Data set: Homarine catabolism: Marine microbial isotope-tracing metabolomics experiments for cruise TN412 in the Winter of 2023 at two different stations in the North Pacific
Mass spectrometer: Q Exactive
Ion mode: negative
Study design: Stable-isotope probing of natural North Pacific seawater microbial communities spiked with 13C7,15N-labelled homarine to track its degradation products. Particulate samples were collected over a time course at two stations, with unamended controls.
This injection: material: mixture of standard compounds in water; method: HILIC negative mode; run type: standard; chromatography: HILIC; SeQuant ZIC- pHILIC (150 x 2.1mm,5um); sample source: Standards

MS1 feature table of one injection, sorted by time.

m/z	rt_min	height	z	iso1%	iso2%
147.019	23.40	5.3e4	-	-	-
186.067	23.40	5.1e4	-	-	-
231.089	23.40	4.9e4	-	-	-
117.020	23.41	1.1e5	-	-	-
149.962	23.41	8.7e4	-	-	-
208.949	23.41	8.2e4	-	-	-
61.027	23.43	7.5e4	-	-	-
117.928	23.47	6.3e4	-	-	-
66.017	23.47	5.1e4	-	-	-
151.025	23.49	5.6e4	-	-	-
123.067	23.49	5.1e4	-	-	-
272.924	23.49	4.9e4	-	-	-
166.952	23.50	6.3e4	-	-	-
211.912	23.50	6.0e4	-	-	-
235.083	23.52	6.3e4	-	-	-
61.001	23.54	2.8e5	-	-	-
93.019	23.54	6.7e4	-	-	-
124.059	23.57	5.0e4	-	-	-
184.062	23.60	6.9e4	-	-	-
93.019	23.60	6.4e4	-	-	-
263.912	23.60	6.4e4	-	-	-
157.011	23.60	5.1e4	-	-	-
90.018	23.60	4.7e4	-	-	-
85.003	23.61	2.0e5	-	-	-
61.017	23.61	2.0e5	-	-	-
150.959	23.61	1.0e5	-	-	-
96.959	23.63	2.7e5	-	-	-
134.894	23.63	2.2e5	-	-	-
136.891	23.63	6.0e4	-	-	-
151.039	23.63	5.9e4	-	-	-
181.061	23.63	4.7e4	-	-	-
96.027	23.64	5.2e4	-	-	-
137.071	23.64	4.8e4	-	-	-
208.072	23.64	4.6e4	-	-	-
214.081	23.66	1.1e5	-	-	-
61.002	23.66	1.1e5	-	-	-
215.057	23.69	6.7e4	-	-	-
140.046	23.70	3.9e5	-	-	-
171.138	23.72	5.6e4	-	-	-
248.966	23.72	5.1e4	-	-	-
107.037	23.72	5.0e4	-	-	-
70.029	23.72	4.8e4	-	-	-
94.992	23.73	3.0e5	-	-	-
185.083	23.73	4.8e4	-	-	-
190.918	23.75	9.0e4	-	-	-
92.026	23.75	5.5e4	-	-	-
134.894	23.81	9.4e4	-	-	-
187.930	23.81	6.0e4	-	-	-
151.025	23.81	5.7e4	-	-	-
120.971	23.86	4.9e4	-	-	-
248.079	23.86	4.7e4	-	-	-
81.008	23.89	5.4e4	-	-	-
148.014	23.89	5.1e4	-	-	-
123.019	23.90	4.6e5	-	-	-
112.003	23.90	1.4e5	-	-	-
213.074	23.90	1.3e5	-	-	-
164.939	23.90	6.8e4	-	-	-
159.040	23.90	5.6e4	-	-	-
125.054	23.90	5.6e4	-	-	-
84.021	23.90	5.1e4	-	-	-
195.088	23.90	5.0e4	-	-	-
174.078	23.90	4.9e4	-	-	-
178.025	23.93	5.1e4	-	-	-
61.017	23.95	1.9e5	-	-	-
64.018	23.95	6.2e4	-	-	-
66.017	23.95	6.2e4	-	-	-
61.002	24.01	1.7e5	-	-	-
102.988	24.03	8.1e4	-	-	-
78.918	24.03	4.9e4	-	-	-
165.049	24.06	5.1e4	-	-	-
61.036	24.09	7.3e4	-	-	-
80.024	24.09	5.4e4	-	-	-
123.019	24.10	4.2e5	-	-	-
80.013	24.10	7.8e4	-	-	-
94.029	24.13	4.3e5	-	-	-
85.003	24.13	3.9e5	-	-	-
117.029	24.13	5.2e4	-	-	-
151.039	24.15	6.3e4	-	-	-
80.964	24.16	4.7e5	-	-	-
124.014	24.16	1.2e5	-	-	-
213.074	24.16	1.1e5	-	-	-
90.018	24.16	9.5e4	-	-	-
146.054	24.16	5.9e4	-	-	-
97.011	24.16	5.7e4	-	-	-
197.068	24.16	5.3e4	-	-	-
131.045	24.16	4.9e4	-	-	-
76.990	24.18	4.9e5	-	-	-
183.041	24.19	6.0e4	-	-	-
215.057	24.19	4.8e4	-	-	-
164.065	24.22	5.8e4	-	-	-
110.043	24.24	2.9e5	-	-	-
123.030	24.24	1.5e5	-	-	-
214.081	24.24	1.2e5	-	-	-
176.082	24.24	5.9e4	-	-	-
103.029	24.24	5.9e4	-	-	-
153.049	24.24	5.5e4	-	-	-
161.035	24.24	5.1e4	-	-	-
134.044	24.24	5.1e4	-	-	-
70.029	24.24	4.9e4	-	-	-
123.019	24.25	4.8e5	-	-	-
101.034	24.25	2.0e5	-	-	-
106.016	24.25	8.0e4	-	-	-
272.924	24.25	6.7e4	-	-	-
235.084	24.25	6.1e4	-	-	-
248.079	24.25	5.8e4	-	-	-
204.089	24.25	5.7e4	-	-	-
107.011	24.25	4.7e4	-	-	-
92.026	24.30	6.1e4	-	-	-
165.049	24.30	5.1e4	-	-	-
100.984	24.32	3.8e5	-	-	-
174.041	24.32	4.8e4	-	-	-
130.040	24.33	3.7e5	-	-	-
265.910	24.33	5.4e4	-	-	-
226.074	24.33	4.8e4	-	-	-
208.073	24.36	6.4e4	-	-	-
114.985	24.36	5.3e4	-	-	-
61.017	24.38	3.5e5	-	-	-
139.062	24.38	6.8e4	-	-	-
157.061	24.38	5.5e4	-	-	-
176.065	24.38	4.7e4	-	-	-
204.052	24.39	5.1e4	-	-	-
132.029	24.39	4.9e4	-	-	-
233.068	24.41	5.9e4	-	-	-
114.030	24.41	5.4e4	-	-	-
68.995	24.41	5.3e4	-	-	-
346.877	24.41	5.1e4	-	-	-
174.974	24.41	4.8e4	-	-	-
140.965	24.42	4.2e5	-	-	-
85.998	24.42	5.0e4	-	-	-
256.911	24.44	7.4e4	-	-	-
164.057	24.44	6.5e4	-	-	-
164.065	24.44	5.4e4	-	-	-
116.034	24.48	1.6e5	-	-	-
144.975	24.48	8.2e4	-	-	-
122.071	24.48	5.6e4	-	-	-
64.005	24.48	5.2e4	-	-	-
61.002	24.50	1.1e5	-	-	-
64.018	24.50	5.8e4	-	-	-
183.041	24.51	6.3e4	-	-	-
203.093	24.51	6.1e4	-	-	-
188.939	24.51	5.6e4	-	-	-
93.019	24.51	5.4e4	-	-	-
184.062	24.51	4.7e4	-	-	-
169.025	24.53	5.9e4	-	-	-
184.072	24.53	5.6e4	-	-	-
268.919	24.53	4.9e4	-	-	-
159.040	24.55	6.8e4	-	-	-
61.017	24.56	1.9e5	-	-	-
191.093	24.56	6.0e4	-	-	-
246.100	24.56	5.2e4	-	-	-
117.091	24.56	4.8e4	-	-	-
244.084	24.58	5.3e4	-	-	-
146.054	24.58	5.1e4	-	-	-
102.055	24.59	1.1e5	-	-	-
61.988	24.59	6.5e4	-	-	-
161.083	24.59	5.4e4	-	-	-
146.046	24.59	5.3e4	-	-	-
151.070	24.61	5.2e4	-	-	-
61.017	24.62	2.1e5	-	-	-
61.002	24.62	1.7e5	-	-	-
115.003	24.62	4.8e4	-	-	-
73.028	24.64	2.3e5	-	-	-
131.045	24.65	5.7e4	-	-	-
151.014	24.67	5.8e4	-	-	-
216.052	24.67	4.7e4	-	-	-
96.959	24.68	7.4e4	-	-	-
139.062	24.68	4.9e4	-	-	-
132.983	24.70	4.6e5	-	-	-
127.014	24.70	1.8e5	-	-	-
157.025	24.70	5.1e4	-	-	-
88.003	24.71	1.4e5	-	-	-
146.054	24.71	5.3e4	-	-	-
61.996	24.73	4.1e5	-	-	-
129.030	24.73	2.6e5	-	-	-
90.018	24.73	8.3e4	-	-	-
195.088	24.73	5.8e4	-	-	-
100.039	24.74	2.6e5	-	-	-
77.013	24.74	6.6e4	-	-	-
161.035	24.74	5.5e4	-	-	-
98.043	24.74	5.2e4	-	-	-
64.005	24.74	5.0e4	-	-	-
94.992	24.76	2.9e5	-	-	-
142.061	24.76	8.4e4	-	-	-
188.046	24.76	6.5e4	-	-	-
80.024	24.76	5.3e4	-	-	-
101.035	24.77	2.3e5	-	-	-
136.014	24.77	1.4e5	-	-	-
165.066	24.77	6.6e4	-	-	-
174.078	24.77	4.7e4	-	-	-
100.003	24.79	4.5e5	-	-	-
133.051	24.79	2.8e5	-	-	-
115.014	24.79	2.4e5	-	-	-
124.014	24.79	1.5e5	-	-	-
123.030	24.79	1.2e5	-	-	-
106.016	24.79	7.2e4	-	-	-
136.039	24.79	4.6e4	-	-	-
94.029	24.80	4.0e5	-	-	-
128.034	24.80	1.7e5	-	-	-
117.020	24.80	1.4e5	-	-	-
175.025	24.80	5.6e4	-	-	-
186.051	24.80	4.9e4	-	-	-
181.036	24.80	4.9e4	-	-	-
76.990	24.82	4.3e5	-	-	-
84.008	24.82	3.9e5	-	-	-
110.024	24.82	3.8e5	-	-	-
127.050	24.82	3.6e5	-	-	-
130.040	24.82	3.6e5	-	-	-
102.019	24.82	2.1e5	-	-	-
157.011	24.82	5.2e4	-	-	-
107.060	24.82	5.1e4	-	-	-
72.008	24.84	3.7e5	-	-	-
97.003	24.84	2.7e5	-	-	-
132.029	24.84	7.3e4	-	-	-
174.041	24.84	6.5e4	-	-	-
156.056	24.84	5.4e4	-	-	-
225.063	24.84	4.9e4	-	-	-
61.017	24.85	1.6e5	-	-	-
181.061	24.90	6.1e4	-	-	-
256.911	24.90	5.4e4	-	-	-
123.019	24.91	4.7e5	-	-	-
85.003	24.91	4.5e5	-	-	-
154.061	24.91	2.5e5	-	-	-
165.041	24.91	1.6e5	-	-	-
112.014	24.91	8.5e4	-	-	-
64.018	24.91	6.8e4	-	-	-
248.922	24.91	5.7e4	-	-	-
112.039	24.93	2.4e5	-	-	-
110.024	24.96	2.8e5	-	-	-
